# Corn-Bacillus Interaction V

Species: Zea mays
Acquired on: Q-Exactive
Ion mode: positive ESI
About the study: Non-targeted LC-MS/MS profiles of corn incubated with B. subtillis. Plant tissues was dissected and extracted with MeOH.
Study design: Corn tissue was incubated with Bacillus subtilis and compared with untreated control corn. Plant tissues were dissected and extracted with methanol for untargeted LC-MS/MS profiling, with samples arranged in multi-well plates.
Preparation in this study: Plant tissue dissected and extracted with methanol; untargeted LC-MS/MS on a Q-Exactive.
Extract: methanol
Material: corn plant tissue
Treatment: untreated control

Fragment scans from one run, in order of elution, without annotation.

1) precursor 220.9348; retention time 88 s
84.9604: I = 0.041 / 90.9767: I = 0.613 / 91.0544: I = 0.267 / 107.0499: I = 0.031 / 111.9692: I = 0.029 / 119.0492: I = 0.858 / 135.0442: I = 0.239 / 137.9596: I = 0.028 / 145.0659: I = 0.035 / 161.0610: I = 0.034 / 163.0390: I = 0.616 / 163.0755: I = 0.228 / 174.9866: I = 0.044 / 176.9822: I = 0.043 / 178.1227: I = 1.000 / 196.9416: I = 0.035 / 198.9803: I = 0.036 / 199.9993: I = 0.027

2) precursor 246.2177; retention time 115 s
84.9604: I = 0.086 / 124.0870: I = 1.000 / 125.0918: I = 0.030 / 145.1814: I = 0.020 / 156.1384: I = 0.569 / 157.1436: I = 0.035 / 182.9571: I = 0.020 / 184.1332: I = 0.969 / 185.1232: I = 0.024 / 185.1392: I = 0.120 / 204.9330: I = 0.020

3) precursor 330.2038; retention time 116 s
83.0615: I = 0.063 / 124.0870: I = 0.741 / 125.0728: I = 0.074 / 148.0882: I = 0.081 / 165.1134: I = 0.620 / 166.0996: I = 0.209 / 186.1406: I = 0.053 / 195.9610: I = 0.051 / 207.1242: I = 1.000 / 288.9322: I = 0.070 / 308.9038: I = 0.107

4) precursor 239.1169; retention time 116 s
84.9604: I = 0.075 / 89.0605: I = 0.197 / 90.9773: I = 0.066 / 94.9535: I = 0.043 / 103.0754: I = 1.000 / 116.8525: I = 0.047 / 133.0874: I = 0.098 / 147.1032: I = 0.116 / 193.2113: I = 0.045 / 194.9436: I = 0.348 / 195.1247: I = 0.063 / 199.9981: I = 0.048 / 200.9218: I = 0.047 / 217.9626: I = 0.208 / 221.1171: I = 0.115 / 223.1560: I = 0.065

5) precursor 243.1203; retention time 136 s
84.9605: I = 0.039 / 112.0516: I = 0.034 / 123.1174: I = 0.030 / 138.8435: I = 0.027 / 162.0094: I = 0.042 / 179.0021: I = 0.064 / 192.9128: I = 0.031 / 197.0120: I = 0.413 / 197.1173: I = 0.042 / 215.0261: I = 0.134 / 220.9082: I = 0.045 / 220.9937: I = 0.094 / 243.1202: I = 1.000

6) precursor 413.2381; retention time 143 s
89.0598: I = 0.184 / 90.9772: I = 0.024 / 113.1535: I = 0.024 / 133.0876: I = 0.152 / 147.0794: I = 0.022 / 172.8748: I = 0.024 / 177.1144: I = 0.026 / 218.1154: I = 1.000 / 219.1193: I = 0.163 / 411.0728: I = 0.026

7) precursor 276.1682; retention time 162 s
84.9607: I = 0.085 / 90.9778: I = 0.056 / 95.0871: I = 0.039 / 199.0985: I = 0.082 / 212.9500: I = 0.089 / 213.9258: I = 0.195 / 230.9593: I = 0.167 / 235.1731: I = 0.092 / 236.9224: I = 0.042 / 249.1572: I = 1.000 / 250.1643: I = 0.185 / 276.1678: I = 0.739

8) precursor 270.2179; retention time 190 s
84.9560: I = 0.122 / 84.9606: I = 0.587 / 95.0866: I = 0.124 / 174.9016: I = 0.190 / 192.9136: I = 1.000 / 198.1519: I = 0.632 / 204.9375: I = 0.147 / 206.9329: I = 0.182 / 210.9248: I = 0.640 / 220.9075: I = 0.238 / 224.9410: I = 0.223 / 225.1630: I = 0.493 / 228.2328: I = 0.140 / 238.9178: I = 0.288 / 248.9050: I = 0.856 / 266.9146: I = 0.447

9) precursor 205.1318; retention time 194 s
113.9653: I = 0.071 / 115.9654: I = 0.022 / 116.0542: I = 0.062 / 119.0868: I = 0.033 / 131.9754: I = 0.022 / 141.9781: I = 0.125 / 147.0459: I = 0.024 / 147.0806: I = 0.118 / 148.0877: I = 0.030 / 150.0322: I = 0.022 / 166.0501: I = 1.000 / 178.1235: I = 0.070 / 205.1355: I = 0.108

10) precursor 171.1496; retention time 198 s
83.0867: I = 0.073 / 88.9538: I = 0.254 / 89.0721: I = 0.558 / 89.9411: I = 0.038 / 90.0756: I = 0.031 / 97.0089: I = 0.029 / 99.0047: I = 0.085 / 106.9647: I = 0.064 / 107.9518: I = 0.055 / 122.0211: I = 0.535 / 124.9754: I = 0.027 / 125.9630: I = 0.076 / 130.9684: I = 0.124 / 132.0056: I = 0.177 / 148.9794: I = 0.279 / 149.9409: I = 0.058 / 150.0166: I = 1.000 / 171.1521: I = 0.730

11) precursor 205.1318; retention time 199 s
107.0611: I = 0.030 / 113.9650: I = 0.076 / 115.9649: I = 0.024 / 116.0537: I = 0.046 / 131.9755: I = 0.062 / 140.9836: I = 0.020 / 141.9781: I = 0.126 / 147.0804: I = 0.133 / 148.0885: I = 0.034 / 166.0501: I = 1.000 / 178.1228: I = 0.061 / 205.1348: I = 0.082

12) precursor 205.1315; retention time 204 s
113.9650: I = 0.069 / 115.9652: I = 0.025 / 116.0541: I = 0.065 / 119.0865: I = 0.028 / 131.9752: I = 0.022 / 141.9781: I = 0.112 / 147.0805: I = 0.144 / 148.0874: I = 0.032 / 166.0500: I = 1.000 / 178.1227: I = 0.026 / 205.1342: I = 0.069

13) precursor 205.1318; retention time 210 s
107.0611: I = 0.022 / 113.9651: I = 0.077 / 115.9653: I = 0.023 / 116.0537: I = 0.038 / 131.9755: I = 0.052 / 141.9800: I = 0.082 / 147.0812: I = 0.109 / 148.0880: I = 0.045 / 165.1159: I = 0.021 / 166.0501: I = 1.000 / 178.1228: I = 0.020 / 205.1346: I = 0.082

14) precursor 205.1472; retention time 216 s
87.0442: I = 1.000 / 88.0484: I = 0.050 / 113.9638: I = 0.066 / 116.0535: I = 0.031 / 141.9802: I = 0.049 / 147.0807: I = 0.094 / 148.0883: I = 0.022 / 165.1152: I = 0.020 / 166.0501: I = 0.643

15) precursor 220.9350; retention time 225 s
84.9604: I = 0.040 / 90.9768: I = 1.000 / 91.0553: I = 0.096 / 116.0031: I = 0.026 / 119.0492: I = 0.302 / 135.0453: I = 0.077 / 147.9081: I = 0.023 / 163.0392: I = 0.210 / 163.0780: I = 0.095 / 174.9868: I = 0.031 / 175.9643: I = 0.021 / 176.9825: I = 0.025 / 178.1231: I = 0.417

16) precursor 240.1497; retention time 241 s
109.0650: I = 0.034 / 110.0685: I = 0.022 / 137.1155: I = 0.043 / 138.1001: I = 0.035 / 178.1228: I = 0.284 / 179.1262: I = 1.000 / 180.1291: I = 0.228 / 181.1309: I = 0.022 / 240.1494: I = 0.316

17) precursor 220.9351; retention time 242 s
90.9768: I = 1.000 / 91.0548: I = 0.069 / 91.9805: I = 0.024 / 107.0508: I = 0.024 / 111.9692: I = 0.036 / 119.0493: I = 0.475 / 135.0458: I = 0.137 / 143.9992: I = 0.021 / 149.0609: I = 0.024 / 163.0388: I = 0.246 / 163.0758: I = 0.154 / 176.9830: I = 0.039 / 178.1226: I = 0.463 / 181.1255: I = 0.021 / 199.9993: I = 0.034

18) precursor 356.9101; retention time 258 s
79.8971: I = 0.031 / 80.9487: I = 0.058 / 82.9784: I = 0.033 / 89.8876: I = 0.032 / 90.9767: I = 1.000 / 94.0532: I = 0.039 / 119.0759: I = 0.037 / 121.0562: I = 0.033 / 123.1185: I = 0.047 / 124.0883: I = 0.037 / 202.1093: I = 0.035 / 204.9353: I = 0.040 / 220.9348: I = 0.625 / 288.9225: I = 0.247 / 291.9821: I = 0.035 / 317.1823: I = 0.042

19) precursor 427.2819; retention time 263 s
83.0500: I = 0.043 / 90.9772: I = 0.055 / 101.9711: I = 0.044 / 119.0857: I = 0.654 / 133.0649: I = 1.000 / 140.0702: I = 0.059 / 202.1105: I = 0.055 / 232.9279: I = 0.364 / 250.9421: I = 0.107 / 387.1189: I = 0.060

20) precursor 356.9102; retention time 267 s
75.1045: I = 0.030 / 80.9487: I = 0.067 / 90.9767: I = 1.000 / 124.0876: I = 0.037 / 204.9365: I = 0.046 / 220.9346: I = 0.750 / 221.9397: I = 0.048 / 288.9263: I = 0.236

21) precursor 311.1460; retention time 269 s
84.9607: I = 0.212 / 90.9775: I = 0.054 / 107.0611: I = 0.147 / 113.0609: I = 0.221 / 124.0880: I = 0.065 / 148.0890: I = 0.202 / 182.0479: I = 0.216 / 189.1162: I = 0.197 / 192.9131: I = 0.284 / 210.9236: I = 0.089 / 220.9085: I = 0.176 / 230.1423: I = 0.061 / 230.8935: I = 0.073 / 238.9191: I = 0.106 / 248.9003: I = 0.615 / 266.9108: I = 0.368 / 288.9288: I = 0.056 / 311.1462: I = 1.000

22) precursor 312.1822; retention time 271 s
84.9606: I = 0.121 / 148.0887: I = 0.106 / 164.0342: I = 0.300 / 182.0449: I = 1.000 / 183.0501: I = 0.049 / 189.1161: I = 0.096 / 192.9106: I = 0.147 / 200.0573: I = 0.070 / 209.1171: I = 0.413 / 210.1235: I = 0.104 / 210.9237: I = 0.078 / 220.9082: I = 0.091 / 237.1121: I = 0.273 / 238.1197: I = 0.085 / 238.9194: I = 0.080 / 248.9001: I = 0.369 / 266.9108: I = 0.223 / 267.9319: I = 0.076

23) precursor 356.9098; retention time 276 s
80.9485: I = 0.069 / 85.1057: I = 0.044 / 90.9767: I = 1.000 / 124.0881: I = 0.078 / 220.9349: I = 0.711 / 288.9226: I = 0.300

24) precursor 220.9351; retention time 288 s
87.0456: I = 0.031 / 90.9767: I = 1.000 / 91.0552: I = 0.101 / 119.0492: I = 0.325 / 133.1027: I = 0.036 / 135.0458: I = 0.144 / 139.9652: I = 0.030 / 157.9751: I = 0.045 / 161.0613: I = 0.028 / 161.0972: I = 0.029 / 163.0413: I = 0.236 / 163.0778: I = 0.170 / 166.0888: I = 0.046 / 177.9159: I = 0.027 / 178.1227: I = 0.392 / 198.9801: I = 0.045

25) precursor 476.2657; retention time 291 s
93.0703: I = 0.021 / 107.0867: I = 0.080 / 119.0856: I = 1.000 / 120.0904: I = 0.112 / 129.0552: I = 0.026 / 135.0805: I = 0.288 / 136.0848: I = 0.026 / 161.1349: I = 0.028 / 165.0934: I = 0.086 / 225.1150: I = 0.070 / 415.2162: I = 0.023 / 437.1934: I = 0.566

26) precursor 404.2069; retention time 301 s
149.0610: I = 0.037 / 247.0605: I = 0.029 / 317.1482: I = 0.031 / 323.1655: I = 0.127 / 335.1526: I = 1.000 / 336.1575: I = 0.196 / 353.1627: I = 0.294 / 354.1733: I = 0.040 / 363.1548: I = 0.100

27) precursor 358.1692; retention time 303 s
81.0708: I = 0.054 / 95.0865: I = 0.040 / 149.0611: I = 0.073 / 185.0829: I = 0.079 / 248.2365: I = 0.045 / 335.1533: I = 1.000 / 336.1612: I = 0.209 / 353.1635: I = 0.360 / 354.1726: I = 0.048

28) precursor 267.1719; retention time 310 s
90.9767: I = 0.131 / 95.0861: I = 0.031 / 98.9842: I = 1.000 / 109.1023: I = 0.046 / 137.0609: I = 0.034 / 155.0492: I = 0.079 / 155.0703: I = 0.131 / 165.1290: I = 0.034 / 193.1228: I = 0.079 / 211.1329: I = 0.336 / 212.1401: I = 0.041 / 220.9099: I = 0.050

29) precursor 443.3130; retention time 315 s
89.0604: I = 0.025 / 107.0504: I = 0.055 / 121.0664: I = 0.049 / 162.1301: I = 0.047 / 163.1118: I = 0.126 / 181.1228: I = 0.166 / 190.1228: I = 0.178 / 208.1335: I = 0.223 / 209.1196: I = 0.028 / 211.0981: I = 0.026 / 218.1215: I = 0.076 / 236.1281: I = 0.729 / 237.1137: I = 0.032 / 237.1350: I = 0.115 / 254.1146: I = 0.050 / 254.1386: I = 1.000 / 255.1426: I = 0.150 / 315.1857: I = 0.066

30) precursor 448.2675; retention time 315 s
113.0024: I = 0.032 / 119.0871: I = 0.183 / 128.9547: I = 0.038 / 158.9650: I = 0.033 / 192.2471: I = 0.029 / 242.2719: I = 0.030 / 276.1252: I = 0.121 / 290.1893: I = 0.067 / 336.1447: I = 0.095 / 388.2543: I = 0.201 / 394.1821: I = 0.035 / 401.9850: I = 0.032 / 448.2668: I = 1.000

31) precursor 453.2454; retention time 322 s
89.0607: I = 0.167 / 133.0875: I = 0.060 / 139.0757: I = 0.191 / 151.1253: I = 0.159 / 157.0861: I = 0.970 / 158.0915: I = 0.147 / 197.1319: I = 0.119 / 199.0964: I = 1.000 / 200.1012: I = 0.069 / 236.1683: I = 0.104 / 248.1285: I = 0.182 / 266.1382: I = 0.377 / 281.1909: I = 0.152 / 393.2321: I = 0.117 / 393.3192: I = 0.119 / 413.2710: I = 0.091 / 447.3552: I = 0.042 / 453.2451: I = 0.817

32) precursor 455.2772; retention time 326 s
95.0865: I = 0.045 / 120.9049: I = 0.023 / 121.1025: I = 0.027 / 142.9579: I = 0.021 / 150.1293: I = 0.041 / 162.1303: I = 0.110 / 163.1133: I = 0.045 / 181.1225: I = 0.506 / 184.8891: I = 0.351 / 193.0512: I = 0.062 / 208.1334: I = 0.461 / 211.0631: I = 0.080 / 226.1439: I = 0.401 / 236.0935: I = 0.022 / 252.8761: I = 0.153 / 268.1584: I = 0.133 / 320.8701: I = 0.080 / 455.2772: I = 1.000

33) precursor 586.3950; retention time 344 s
93.0699: I = 0.042 / 107.0855: I = 0.058 / 121.1012: I = 0.048 / 189.1276: I = 0.047 / 217.1225: I = 0.086 / 235.1329: I = 0.945 / 236.1363: I = 0.171 / 245.1168: I = 0.041 / 263.1276: I = 0.491 / 264.1308: I = 0.095 / 280.1541: I = 0.048 / 281.1378: I = 1.000 / 282.1414: I = 0.194 / 299.1485: I = 0.197 / 337.2007: I = 0.212 / 338.2040: I = 0.043 / 421.2559: I = 0.037 / 447.3459: I = 0.043

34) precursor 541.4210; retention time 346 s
128.0706: I = 0.219 / 156.0676: I = 0.122 / 163.1140: I = 0.125 / 174.0768: I = 0.210 / 190.1227: I = 0.281 / 192.1384: I = 0.511 / 236.1312: I = 0.158 / 239.0915: I = 0.210 / 258.1341: I = 0.238 / 264.1229: I = 0.990 / 265.1266: I = 0.194 / 268.1949: I = 0.116 / 282.1331: I = 1.000 / 283.1407: I = 0.168 / 283.2666: I = 0.056 / 370.2656: I = 0.156 / 447.3529: I = 0.115 / 501.3083: I = 0.171

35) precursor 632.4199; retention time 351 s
107.0856: I = 0.043 / 121.1014: I = 0.032 / 165.0911: I = 0.044 / 193.0861: I = 0.110 / 205.1225: I = 0.022 / 211.0967: I = 1.000 / 212.0998: I = 0.130 / 229.1078: I = 0.021 / 248.1281: I = 0.063 / 253.1072: I = 0.026 / 266.1385: I = 0.071 / 271.1176: I = 0.113 / 293.1724: I = 0.066 / 632.4141: I = 0.202

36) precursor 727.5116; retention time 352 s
117.0912: I = 0.076 / 233.1533: I = 0.089 / 242.1539: I = 0.174 / 243.1376: I = 0.079 / 260.1644: I = 0.348 / 261.1479: I = 0.126 / 270.1488: I = 0.101 / 279.1585: I = 0.139 / 288.1590: I = 0.260 / 306.1695: I = 1.000 / 307.1733: I = 0.187 / 324.1805: I = 0.640 / 325.1853: I = 0.130 / 366.1914: I = 0.315 / 367.1948: I = 0.069 / 685.4352: I = 0.179 / 686.4398: I = 0.231 / 687.4440: I = 0.074

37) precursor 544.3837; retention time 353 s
91.0552: I = 0.027 / 93.0699: I = 0.050 / 121.0648: I = 0.066 / 137.0598: I = 0.304 / 139.0756: I = 0.033 / 147.0442: I = 0.030 / 165.0547: I = 0.233 / 167.0708: I = 0.049 / 183.0653: I = 1.000 / 184.0687: I = 0.096 / 185.0813: I = 0.150 / 201.0757: I = 0.060 / 225.0758: I = 0.083 / 227.0918: I = 0.028 / 240.1230: I = 0.029 / 243.0863: I = 0.142 / 293.1719: I = 0.060 / 295.1903: I = 0.032

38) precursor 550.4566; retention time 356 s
136.0768: I = 0.044 / 164.1069: I = 0.125 / 190.1621: I = 0.100 / 202.1614: I = 0.063 / 217.1702: I = 0.146 / 218.1547: I = 0.132 / 219.1858: I = 0.885 / 220.1888: I = 0.176 / 235.1843: I = 0.127 / 236.1684: I = 0.199 / 245.1681: I = 0.087 / 263.1752: I = 1.000 / 264.1624: I = 0.211 / 264.1848: I = 0.136 / 291.1698: I = 0.742 / 292.1744: I = 0.148 / 309.1802: I = 0.356 / 495.2726: I = 0.071

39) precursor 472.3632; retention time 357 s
125.0598: I = 0.131 / 127.0753: I = 0.149 / 137.0600: I = 0.093 / 153.0548: I = 0.467 / 155.0704: I = 1.000 / 169.0863: I = 0.094 / 171.0653: I = 0.856 / 172.0711: I = 0.086 / 173.0811: I = 0.313 / 183.0653: I = 0.092 / 195.0657: I = 0.102 / 197.0808: I = 0.189 / 211.1161: I = 0.071 / 228.1267: I = 0.068 / 229.1268: I = 0.101 / 230.1281: I = 0.056 / 285.2057: I = 0.112 / 362.2307: I = 0.317

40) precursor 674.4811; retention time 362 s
165.0915: I = 0.063 / 175.0780: I = 0.130 / 193.0861: I = 0.356 / 195.1017: I = 0.512 / 196.1053: I = 0.070 / 211.0966: I = 0.100 / 217.0866: I = 0.083 / 221.0811: I = 0.513 / 222.0880: I = 0.069 / 239.0916: I = 1.000 / 240.0948: I = 0.132 / 257.1020: I = 0.552 / 258.1055: I = 0.097 / 263.0913: I = 0.092 / 313.1643: I = 0.307 / 314.1675: I = 0.067 / 319.1554: I = 0.062 / 369.2283: I = 0.089

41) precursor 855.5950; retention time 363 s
268.1695: I = 0.085 / 286.1800: I = 0.111 / 296.1637: I = 0.141 / 305.1754: I = 0.052 / 314.1746: I = 0.406 / 315.1815: I = 0.085 / 332.1853: I = 0.359 / 333.1967: I = 0.065 / 342.1706: I = 0.138 / 360.1809: I = 0.310 / 361.1844: I = 0.083 / 378.1915: I = 1.000 / 379.1952: I = 0.234 / 396.2026: I = 0.079 / 420.2022: I = 0.070 / 434.2545: I = 0.162 / 435.2574: I = 0.053 / 452.2645: I = 0.144

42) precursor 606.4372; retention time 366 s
149.0962: I = 0.137 / 172.1120: I = 0.118 / 189.1275: I = 0.239 / 190.1255: I = 0.186 / 217.1226: I = 0.602 / 235.1330: I = 0.344 / 258.1487: I = 0.864 / 259.1517: I = 0.170 / 276.1592: I = 1.000 / 277.1623: I = 0.176 / 304.1533: I = 0.099 / 322.1646: I = 0.477 / 323.1683: I = 0.100 / 336.1804: I = 0.359 / 364.1758: I = 0.152 / 434.2905: I = 0.505 / 435.2931: I = 0.184 / 606.4365: I = 0.470

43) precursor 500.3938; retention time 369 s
125.0234: I = 0.303 / 126.0283: I = 0.020 / 139.0408: I = 0.028 / 167.0340: I = 1.000 / 168.0397: I = 0.092 / 169.0498: I = 0.066 / 185.0445: I = 0.152 / 241.1071: I = 0.123 / 242.1145: I = 0.020 / 259.1176: I = 0.069 / 447.3561: I = 0.027

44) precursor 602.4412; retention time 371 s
135.0808: I = 0.021 / 137.0599: I = 0.018 / 153.0910: I = 0.032 / 163.0778: I = 0.017 / 177.0909: I = 0.026 / 181.0860: I = 0.032 / 199.0966: I = 0.018 / 209.0811: I = 0.045 / 223.0965: I = 0.044 / 227.0917: I = 0.166 / 228.0991: I = 0.019 / 269.1020: I = 0.049 / 279.1593: I = 0.022 / 283.1541: I = 0.018 / 378.1888: I = 0.053 / 490.3141: I = 0.197 / 491.3171: I = 0.062 / 602.4395: I = 1.000

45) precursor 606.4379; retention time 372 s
192.0690: I = 0.055 / 217.1230: I = 0.070 / 227.0944: I = 0.058 / 258.1489: I = 0.071 / 262.1481: I = 0.040 / 276.1589: I = 0.274 / 277.1668: I = 0.044 / 304.1535: I = 0.179 / 322.1294: I = 0.049 / 322.1648: I = 1.000 / 323.1683: I = 0.227 / 388.2918: I = 0.041 / 434.2904: I = 0.253 / 435.2950: I = 0.082 / 495.2924: I = 0.070 / 546.4243: I = 0.062 / 547.4206: I = 0.053 / 606.4426: I = 0.081

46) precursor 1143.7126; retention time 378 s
86.0538: I = 0.020 / 90.8794: I = 0.023 / 163.1140: I = 0.146 / 203.1458: I = 0.043 / 205.1250: I = 0.032 / 219.1746: I = 1.000 / 220.1817: I = 0.151 / 431.1452: I = 0.028 / 486.5058: I = 0.026 / 1143.7056: I = 0.436

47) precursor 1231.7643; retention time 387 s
203.1464: I = 0.132 / 219.1746: I = 1.000 / 220.1810: I = 0.151 / 259.1710: I = 0.169 / 260.1722: I = 0.196 / 301.1767: I = 0.220 / 369.2044: I = 0.352 / 413.2286: I = 0.163 / 427.2539: I = 0.142 / 631.4092: I = 0.143 / 703.4174: I = 0.203 / 733.4443: I = 0.120 / 937.5757: I = 0.129 / 994.6258: I = 0.123 / 1157.6864: I = 0.209 / 1158.7136: I = 0.111 / 1198.7660: I = 0.371 / 1199.7670: I = 0.331

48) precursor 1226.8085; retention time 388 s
188.0835: I = 0.021 / 203.1068: I = 0.151 / 217.1591: I = 0.023 / 219.1022: I = 0.022 / 219.1746: I = 0.085 / 259.1692: I = 1.000 / 260.1726: I = 0.172

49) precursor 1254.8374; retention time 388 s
112.8913: I = 0.058 / 139.9471: I = 0.059 / 196.1582: I = 0.065 / 203.1084: I = 0.132 / 219.1037: I = 0.120 / 219.1775: I = 0.233 / 240.1722: I = 0.055 / 259.1692: I = 1.000 / 260.1745: I = 0.109 / 350.2570: I = 0.064 / 546.0935: I = 0.067 / 866.1413: I = 0.084

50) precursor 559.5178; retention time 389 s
90.9772: I = 0.028 / 115.0952: I = 0.016 / 129.9889: I = 0.026 / 131.1070: I = 0.015 / 540.4505: I = 0.019 / 559.5182: I = 1.000

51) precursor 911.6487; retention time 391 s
102.0688: I = 0.071 / 268.1737: I = 0.091 / 286.1849: I = 0.063 / 296.1641: I = 0.144 / 314.1745: I = 0.350 / 324.1646: I = 0.031 / 332.1862: I = 0.261 / 342.1701: I = 0.127 / 343.1777: I = 0.032 / 360.1810: I = 0.296 / 361.1899: I = 0.072 / 378.1478: I = 0.038 / 378.1915: I = 1.000 / 379.1951: I = 0.209 / 396.2020: I = 0.178 / 420.2078: I = 0.068 / 438.2188: I = 0.034 / 911.6445: I = 0.058

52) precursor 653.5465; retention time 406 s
107.0491: I = 0.080 / 121.0647: I = 0.032 / 150.0913: I = 0.046 / 163.1119: I = 0.149 / 165.1279: I = 0.074 / 168.1018: I = 0.058 / 190.1227: I = 0.238 / 191.1264: I = 0.037 / 192.1385: I = 0.435 / 193.1419: I = 0.069 / 218.1180: I = 0.117 / 236.1283: I = 0.171 / 238.1437: I = 0.038 / 264.1230: I = 1.000 / 265.1262: I = 0.159 / 282.1333: I = 0.822 / 283.1367: I = 0.136 / 447.3460: I = 0.040

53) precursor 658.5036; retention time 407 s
89.0604: I = 0.010 / 117.0925: I = 0.010 / 153.0935: I = 0.014 / 181.0888: I = 0.011 / 209.0846: I = 0.013 / 225.0794: I = 0.014 / 227.0919: I = 0.104 / 228.0989: I = 0.012 / 297.2054: I = 0.019 / 304.1193: I = 0.011 / 322.1325: I = 0.016 / 416.2501: I = 0.015 / 434.2516: I = 0.080 / 435.2546: I = 0.022 / 546.3765: I = 0.196 / 547.3806: I = 0.082 / 548.3892: I = 0.013 / 658.5023: I = 1.000

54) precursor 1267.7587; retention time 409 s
203.1461: I = 0.048 / 219.1747: I = 1.000 / 220.1812: I = 0.150 / 323.1630: I = 0.042 / 698.5269: I = 0.039 / 1199.7777: I = 0.484 / 1200.7683: I = 0.519 / 1201.8047: I = 0.170

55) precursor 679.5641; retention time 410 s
102.0684: I = 0.101 / 163.1138: I = 0.134 / 165.1293: I = 0.049 / 168.1076: I = 0.040 / 190.1252: I = 0.181 / 192.1388: I = 0.245 / 218.1218: I = 0.106 / 236.1322: I = 0.135 / 262.1114: I = 0.038 / 264.0974: I = 0.058 / 264.1231: I = 1.000 / 265.1306: I = 0.149 / 282.1332: I = 0.916 / 283.1410: I = 0.159 / 439.2107: I = 0.054 / 447.3528: I = 0.052 / 495.2744: I = 0.154 / 607.4012: I = 0.108

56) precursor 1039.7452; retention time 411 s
129.0188: I = 0.050 / 322.1845: I = 0.056 / 340.1909: I = 0.374 / 350.1789: I = 0.047 / 358.2089: I = 0.183 / 368.1930: I = 0.286 / 386.1966: I = 0.311 / 396.1837: I = 0.088 / 404.2161: I = 0.224 / 405.2150: I = 0.056 / 414.1990: I = 0.281 / 424.1024: I = 0.050 / 432.2013: I = 1.000 / 433.2140: I = 0.287 / 450.2117: I = 0.540 / 451.2226: I = 0.075 / 506.2861: I = 0.275 / 534.6229: I = 0.049

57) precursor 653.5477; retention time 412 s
102.0685: I = 0.125 / 146.0956: I = 0.070 / 165.1290: I = 0.124 / 190.1254: I = 0.238 / 192.1382: I = 0.397 / 262.1112: I = 0.173 / 263.1122: I = 0.087 / 264.1227: I = 0.671 / 282.1333: I = 1.000 / 283.1412: I = 0.133 / 380.3223: I = 0.070 / 383.1471: I = 0.062 / 482.3925: I = 0.074 / 495.2739: I = 0.122 / 496.2779: I = 0.150 / 552.3355: I = 0.067 / 594.5161: I = 0.069 / 608.4033: I = 0.060

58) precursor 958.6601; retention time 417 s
102.0684: I = 0.099 / 281.3004: I = 0.065 / 286.1848: I = 0.104 / 296.1675: I = 0.091 / 314.1799: I = 0.279 / 324.1641: I = 0.062 / 342.1758: I = 0.210 / 360.1868: I = 0.095 / 370.1696: I = 0.068 / 388.1793: I = 0.139 / 389.1854: I = 0.072 / 406.1954: I = 0.086 / 580.0024: I = 0.061 / 722.8730: I = 0.055 / 726.5027: I = 0.075 / 764.8041: I = 0.058 / 815.9602: I = 0.063 / 958.6588: I = 1.000

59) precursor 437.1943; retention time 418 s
89.0607: I = 0.123 / 90.9775: I = 0.026 / 133.0874: I = 0.095 / 143.9233: I = 0.026 / 162.9998: I = 0.048 / 303.1224: I = 0.029 / 437.1933: I = 1.000
